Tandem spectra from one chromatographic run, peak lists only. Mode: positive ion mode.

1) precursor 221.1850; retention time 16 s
strong (>30%): 104.107
medium (5-30%): 105.110 115.052 143.047 161.058 176.069 178.082
weak (<5%): 114.053 116.070 117.068 130.040 131.050 132.082 133.069 148.076 160.077 186.073 190.115

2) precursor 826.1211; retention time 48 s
strong (>30%): 622.028
medium (5-30%): 188.070 205.096 623.034
weak (<5%): 146.059 189.074

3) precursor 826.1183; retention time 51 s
strong (>30%): 188.070 622.029
medium (5-30%): 205.097 623.032
weak (<5%): 146.059 189.074

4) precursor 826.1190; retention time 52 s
strong (>30%): 188.070 622.029
medium (5-30%): 205.096 623.032
weak (<5%): 146.060 189.074 540.005

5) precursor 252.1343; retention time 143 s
strong (>30%): 121.040
medium (5-30%): 93.047 119.060 122.043 130.064 132.077 143.082 147.047 149.061 152.020 162.002 165.998 180.012 210.022 223.052 243.989
weak (<5%): 97.010 156.078

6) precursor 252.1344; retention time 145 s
strong (>30%): 93.045 121.040
medium (5-30%): 107.977 122.045 130.067 146.063 180.011 210.049
weak (<5%): 98.065 131.071 134.084 139.046 147.055 149.059 161.015 174.020 189.017 233.060

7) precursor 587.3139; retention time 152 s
strong (>30%): 301.073 302.072
medium (5-30%): 118.107 147.108 171.112 172.106 222.141 243.105 279.104 301.137 303.073 309.159 311.152 356.169 395.184 396.197 448.224 585.154

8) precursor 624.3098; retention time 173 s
strong (>30%): 622.029
medium (5-30%): 477.988 540.006
weak (<5%): 393.970 455.986 475.996 558.015

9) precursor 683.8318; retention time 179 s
strong (>30%): 613.367 622.032
medium (5-30%): 129.066 175.115 195.075 212.100 222.087 240.098 262.117 274.187 368.154 387.150 497.191 498.208 540.002 614.370 681.359 681.856

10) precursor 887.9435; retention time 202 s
strong (>30%): 175.120 183.113 200.139 228.135 258.107 339.160 356.190 403.241 468.208 485.239 581.293 598.321 652.330 669.353 816.433 878.428 878.940 887.950

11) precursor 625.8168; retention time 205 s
strong (>30%): 623.033
medium (5-30%): 187.144 540.007 541.011 622.030 624.035
weak (<5%): 129.103 215.140 217.136 245.128 331.951 475.996 477.995 478.996 490.267 542.006 558.021 559.018

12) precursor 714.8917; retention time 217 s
strong (>30%): 233.163 261.159 277.120 390.204 469.242
medium (5-30%): 120.080 215.136 226.119 234.168 326.172 340.188 355.194 357.215 362.205 391.204 491.249 503.284 570.285

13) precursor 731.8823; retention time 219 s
strong (>30%): 120.080 267.148 295.144 357.213 424.186 469.238
medium (5-30%): 215.139 226.119 243.136 244.128 268.150 277.117 340.183 355.197 425.190 451.230 471.252 570.286

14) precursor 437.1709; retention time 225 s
strong (>30%): 378.100 379.099
medium (5-30%): 218.058 306.052 323.092 346.063 348.085 349.069 349.096 350.079 362.121 363.087 366.097 367.070 380.100 420.145 421.154 437.170

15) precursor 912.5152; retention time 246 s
strong (>30%): 185.129 284.196 397.285 398.281 510.364
medium (5-30%): 110.073 157.131 213.161 285.200 326.246 327.246 369.292 383.274 496.350 600.256 609.438 885.480 885.972

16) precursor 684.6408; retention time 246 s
strong (>30%): 622.034
medium (5-30%): 150.107 185.130 185.159 199.070 213.163 215.137 221.094 226.003 243.133 284.199 326.241 397.282 480.132 512.206 558.049 600.271 623.030

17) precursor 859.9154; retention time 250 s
strong (>30%): 685.315
medium (5-30%): 129.101 226.090 226.125 323.174 325.172 356.142 387.664 453.209 531.156 535.267 543.221 620.349 625.342 686.319 762.400 822.364 857.348

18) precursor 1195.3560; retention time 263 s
strong (>30%): 230.076 329.144 442.227 770.411
medium (5-30%): 216.098 301.147 330.140 412.218 500.286 501.281 527.360 529.259 639.311 641.307 657.315 699.369 753.381 771.397

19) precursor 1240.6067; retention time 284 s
strong (>30%): 599.304 698.370 699.383
medium (5-30%): 136.077 159.091 256.129 298.218 397.176 425.238 486.217 528.258 567.274 585.289 612.314 670.386 680.362 798.405 1151.089

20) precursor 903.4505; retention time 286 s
strong (>30%): 201.123 229.117 344.147 729.369
medium (5-30%): 120.082 136.074 159.111 187.107 202.124 230.121 261.161 272.157 345.147 415.216 443.214 495.260 590.280 730.364

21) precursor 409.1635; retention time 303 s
strong (>30%): 409.162
medium (5-30%): 107.085 125.061 135.115 149.062 160.117 174.070 190.969 202.110 204.180 205.060 221.080 222.966 260.171 261.077 281.053 293.157 347.121

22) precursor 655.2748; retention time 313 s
strong (>30%): 655.267
medium (5-30%): 86.099 159.091 169.033 173.095 183.106 343.077 495.318 524.751 534.298 579.316 596.260 612.411 617.287 617.337 618.334 622.032 637.378

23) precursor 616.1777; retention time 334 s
strong (>30%): 557.164 616.176
medium (5-30%): 558.164 614.179
weak (<5%): 193.157 498.147 499.154 501.304 555.174 556.177 556.898 559.167 598.162

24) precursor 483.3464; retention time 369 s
strong (>30%): 483.347
medium (5-30%): 109.107 116.073 120.078 133.050 136.976 146.029 149.098 149.115 184.074 194.947 270.152 282.880 311.200 350.041 377.776 414.294 481.329

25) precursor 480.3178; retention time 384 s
strong (>30%): 109.100 284.261 311.262 477.368 480.316
medium (5-30%): 108.087 130.059 139.084 161.049 242.135 257.129 268.262 347.016 357.133 358.305 363.716 423.326 424.323

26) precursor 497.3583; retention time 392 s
strong (>30%): 184.073
medium (5-30%): 104.107 185.077 313.273 497.361
weak (<5%): 125.002 258.107 478.333

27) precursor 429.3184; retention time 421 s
strong (>30%): 429.321
medium (5-30%): 107.093 115.034 147.113 149.096 153.999 156.140 160.077 161.133 174.150 192.162 214.132 284.091 305.031 309.810 315.808 324.324 368.288

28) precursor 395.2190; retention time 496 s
strong (>30%): 131.001 148.961 158.996 170.994 173.010 174.990 176.986 177.005 189.005 191.002
medium (5-30%): 116.986 143.001 145.015 149.011 156.978 157.015 167.036 172.990

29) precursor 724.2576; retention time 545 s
strong (>30%): 683.231 684.232 685.231
medium (5-30%): 667.198 686.234
weak (<5%): 564.519 668.205 669.197 687.243 701.240

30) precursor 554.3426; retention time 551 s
strong (>30%): 172.080 310.255 355.278 409.325 554.342
medium (5-30%): 118.032 154.067 156.083 173.079 216.052 273.109 309.283 311.261 317.100 356.278 410.329 453.297 508.344

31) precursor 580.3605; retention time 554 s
strong (>30%): 154.072 172.080 336.272 381.294 435.342 580.360
medium (5-30%): 118.033 156.082 182.066 271.092 317.099 319.099 337.276 398.251 436.344 534.364 535.375 536.368

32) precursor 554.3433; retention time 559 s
strong (>30%): 172.080 310.256 355.278 409.323 554.344
medium (5-30%): 118.033 154.069 156.083 173.078 216.052 271.093 311.259 317.099 318.099 356.280 372.238 410.327 510.349

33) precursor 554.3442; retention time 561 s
strong (>30%): 154.069 156.085 172.079 310.257 317.099 355.278 409.325 554.342
medium (5-30%): 118.033 157.085 271.097 309.290 311.260 312.249 356.280 410.325 437.336 510.358

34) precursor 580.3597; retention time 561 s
strong (>30%): 172.078 317.099 336.271 381.292 435.336 580.360
medium (5-30%): 138.095 154.066 156.084 199.090 337.283 382.295 383.301 436.349 462.351 534.381 536.367 578.414

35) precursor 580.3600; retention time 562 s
strong (>30%): 156.085 172.079 336.271 381.294 435.341 580.357
medium (5-30%): 154.070 173.079 200.072 299.082 317.097 337.275 338.270 382.296 436.340 462.350 479.310 578.426

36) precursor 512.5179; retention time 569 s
strong (>30%): 512.518
medium (5-30%): 142.938 208.913 230.203
weak (<5%): 111.119 115.962 135.084 144.952 155.994 185.884 210.056 210.090 212.017 372.983 375.933 377.108 386.268 510.495

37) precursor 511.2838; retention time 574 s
strong (>30%): 142.938
medium (5-30%): 95.088 144.932 224.143 240.996 259.992 299.014 387.269 451.379 494.366
weak (<5%): 137.095 212.261 371.303 385.720 403.961 432.783 454.324 476.019

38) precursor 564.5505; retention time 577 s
strong (>30%): 564.551
medium (5-30%): 310.312
weak (<5%): 111.111 137.056 137.137 146.103 201.020 213.010 266.827 281.913 282.270 283.283 299.281 300.290 308.301 324.268 443.065 561.396

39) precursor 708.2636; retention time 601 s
strong (>30%): 667.238 668.243 669.234
medium (5-30%): 651.207 653.196 667.741 668.744 670.232 671.222 685.247 686.251
weak (<5%): 317.038 333.072 383.088 433.123 595.141 687.241 708.254

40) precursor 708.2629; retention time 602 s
strong (>30%): 667.238 668.240 669.234
medium (5-30%): 471.344 651.206 652.213 670.237 685.250
weak (<5%): 333.072 433.119 653.207 667.738 668.729 671.211 686.260 687.254 688.253 708.271

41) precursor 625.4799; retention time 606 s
strong (>30%): 622.029 623.034
medium (5-30%): 477.984 540.009 541.014 625.484
weak (<5%): 140.070 233.148 332.239 393.969 394.976 455.987 456.998 475.992 476.992 478.998 558.010 559.013

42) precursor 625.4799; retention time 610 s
strong (>30%): 622.029 623.030
medium (5-30%): 393.971 477.982 540.004 541.012 625.484
weak (<5%): 247.937 261.148 285.043 289.942 371.965 413.974 455.983 475.988 476.993 558.016 623.486

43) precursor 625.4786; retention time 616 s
strong (>30%): 622.029 625.481
medium (5-30%): 540.006 623.034
weak (<5%): 91.054 103.012 261.146 331.954 393.982 475.996 477.990 478.993 541.005 542.017 558.022 559.003 623.114 623.466

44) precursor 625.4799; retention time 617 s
strong (>30%): 622.028 625.480
medium (5-30%): 540.003 623.032
weak (<5%): 202.121 216.139 217.143 331.943 332.938 393.970 415.971 455.984 476.001 477.000 477.993 478.979 541.009 623.456

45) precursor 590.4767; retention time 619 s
strong (>30%): 590.474
weak (<5%): 166.052 175.097 207.026 210.161 226.949 243.133 260.038 269.821 286.831 348.246 348.275 352.236 416.334 467.092 576.439 576.574 587.562

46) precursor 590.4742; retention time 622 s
strong (>30%): 590.473
medium (5-30%): 115.962 133.070 157.009 172.030 178.017 179.114 266.844 314.023 334.239 348.248 587.454 588.543
weak (<5%): 161.012 193.001 199.042 252.867 258.187

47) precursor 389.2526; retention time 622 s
strong (>30%): 389.252
medium (5-30%): 160.083 177.094 183.101 227.893 231.055 261.157 387.234 387.270
weak (<5%): 237.107

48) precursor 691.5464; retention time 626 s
strong (>30%): 691.549
medium (5-30%): 115.027 162.050 190.902 192.997 196.861 204.918 227.943 242.852 334.835 353.279 460.022 564.381 688.126
weak (<5%): 163.115 302.971 338.766 395.728

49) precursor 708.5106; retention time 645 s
strong (>30%): 495.266 551.329 607.391 608.393 663.451
medium (5-30%): 439.203 496.270 552.334 553.330 609.393 664.456 706.485 706.817
weak (<5%): 440.212 497.275 665.443 706.141 708.513

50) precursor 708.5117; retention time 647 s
strong (>30%): 495.268 551.328 552.333 607.394 663.455 664.458
medium (5-30%): 439.203 496.268 553.337 608.397 609.392 665.469 706.482 706.814
weak (<5%): 440.207 497.270 551.391 706.148

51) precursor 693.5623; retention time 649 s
strong (>30%): 693.563
weak (<5%): 115.035 134.012 162.050 174.048 182.029 183.139 184.895 211.103 317.234 325.951 331.013 334.219 338.227 353.270 408.119 425.156 556.256

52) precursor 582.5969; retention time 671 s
strong (>30%): 282.279
medium (5-30%): 132.990 140.907 190.899 251.015 281.294 283.285 284.291 299.311 300.310 310.302 537.535
weak (<5%): 161.022 162.049 196.864 283.186 299.052 580.577

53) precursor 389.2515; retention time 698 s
strong (>30%): 389.252
medium (5-30%): 123.080 142.070 150.103 150.928 219.043 221.079 225.080 229.050 233.036 277.180 322.162 355.047 387.227 387.275

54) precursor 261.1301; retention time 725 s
strong (>30%): 261.130
medium (5-30%): 95.070 135.044 136.084 148.097 160.090 161.097 162.058 162.097 164.110 179.110 179.995 194.019 203.120 218.094 219.139 220.167 245.149

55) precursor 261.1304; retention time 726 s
strong (>30%): 261.131
medium (5-30%): 160.120 183.092 189.091
weak (<5%): 81.044 120.060 135.088 145.061 148.075 149.083 161.099 164.075 174.104 191.125 200.111 219.125 220.135 229.094

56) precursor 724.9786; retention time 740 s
strong (>30%): 701.960 703.957
medium (5-30%): 560.994 582.009 602.024 681.956 683.953 702.963 704.972 711.957 713.957
weak (<5%): 603.026 637.941 663.945 665.939 677.963 682.957 685.949

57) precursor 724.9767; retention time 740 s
strong (>30%): 701.959 703.961
medium (5-30%): 582.020 602.027 681.958 683.950 685.948 702.959 711.955 713.950
weak (<5%): 583.023 622.057 639.940 663.941 684.948 704.963 705.965

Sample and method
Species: Mus musculus
Mass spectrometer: impact
Method: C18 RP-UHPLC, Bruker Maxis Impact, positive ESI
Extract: methanol-water (1:1)
Material: caecum tissue
Health: healthy
Project: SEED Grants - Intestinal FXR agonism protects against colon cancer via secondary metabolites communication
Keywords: SEED Grants, Mouse, GNPS, Metabolomics
